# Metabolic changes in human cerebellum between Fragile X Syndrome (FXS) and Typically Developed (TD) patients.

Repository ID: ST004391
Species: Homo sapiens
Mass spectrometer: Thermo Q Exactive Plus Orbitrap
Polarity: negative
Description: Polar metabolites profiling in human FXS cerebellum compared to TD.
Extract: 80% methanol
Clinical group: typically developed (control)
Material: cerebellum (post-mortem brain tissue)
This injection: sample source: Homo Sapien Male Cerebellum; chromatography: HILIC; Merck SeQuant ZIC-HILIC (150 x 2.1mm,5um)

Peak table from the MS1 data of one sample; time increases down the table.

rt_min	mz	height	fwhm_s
5.22	288.082	7.0e4	24
5.22	134.912	5.5e4	218
5.22	361.124	5.5e4	14
5.22	331.008	3.9e4	16
5.22	458.085	3.8e4	6
5.22	334.798	2.8e4	4
5.23	454.231	2.9e4	38
5.25	186.045	1.2e5	10
5.25	221.012	6.0e4	9
5.25	137.891	4.4e4	20
5.25	243.968	4.2e4	7
5.25	72.008	3.9e4	7
5.25	296.100	3.7e4	12
5.25	322.046	3.4e4	9
5.25	324.075	3.3e4	10
5.25	340.796	3.2e4	30
5.25	245.127	3.1e4	4
5.25	437.168	3.1e4	14
5.25	603.785	3.0e4	24
5.27	171.946	1.5e5	13
5.27	130.080	1.1e5	9
5.27	151.039	8.2e4	14
5.27	453.141	5.0e4	9
5.27	135.944	4.2e4	25
5.27	197.005	4.0e4	10
5.27	301.035	3.9e4	13
5.27	109.076	2.9e4	69
5.29	97.028	7.0e4	9
5.29	101.932	6.8e4	11
5.29	164.895	6.6e4	223
5.29	604.036	5.6e4	13
5.29	262.087	5.4e4	16
5.29	344.183	5.1e4	25
5.29	318.131	4.7e4	13
5.29	269.024	4.6e4	19
5.29	288.108	4.4e4	7
5.29	220.146	4.0e4	4
5.29	183.967	3.8e4	6
5.29	168.011	3.5e4	7
5.29	165.074	3.4e4	7
5.32	103.014	2.3e5	11
5.32	186.022	1.6e5	11
5.32	206.012	9.0e4	14
5.32	146.045	8.4e4	11
5.32	242.873	8.3e4	16
5.32	353.146	6.1e4	11
5.32	288.157	5.3e4	19
5.32	116.920	4.1e4	12
5.32	110.975	3.3e4	9
5.32	329.008	2.9e4	13
5.32	311.160	2.8e4	6
5.34	89.032	1.9e5	4
5.34	131.083	9.8e4	13
5.34	132.899	8.7e4	12
5.34	172.061	6.4e4	12
5.34	266.100	6.3e4	14
5.34	132.922	5.5e4	11
5.34	107.049	5.0e4	16
5.34	283.164	4.5e4	5
5.34	144.974	4.1e4	12
5.34	156.066	3.0e4	25
5.35	247.998	3.5e4	12
5.37	204.017	2.2e5	13
5.37	248.007	2.0e5	12
5.37	229.083	1.1e5	12
5.37	307.126	1.0e5	13
5.37	194.045	5.8e4	9
5.37	355.188	4.5e4	19
5.37	226.083	3.4e4	10
5.39	215.064	6.9e4	10
5.39	324.062	3.9e4	12
5.39	97.039	3.0e4	6
5.41	162.913	8.5e4	10
5.41	106.927	4.6e4	13
5.41	159.918	4.6e4	7
5.41	206.046	4.5e4	17
5.41	125.034	3.8e4	9
5.41	273.077	3.3e4	32
5.41	307.090	3.1e4	13
5.42	261.066	9.4e4	10
5.44	75.007	1.4e5	30
5.44	288.930	4.9e4	29
5.46	337.014	9.7e4	36
5.46	201.906	6.8e4	14
5.46	360.991	3.4e4	12
5.46	172.142	2.9e4	17
5.46	122.024	2.8e4	51
5.49	274.105	4.5e4	19
5.49	114.018	3.4e4	13
5.51	131.035	1.8e5	6
5.51	148.051	1.6e5	10
5.51	171.066	1.4e5	10
5.51	120.056	1.4e5	7
5.51	134.035	1.4e5	10
5.51	186.078	1.3e5	10
5.51	136.051	1.2e5	7
5.51	163.062	1.2e5	12
5.51	157.051	1.2e5	12
5.51	123.055	1.1e5	12
5.51	105.045	1.0e5	12
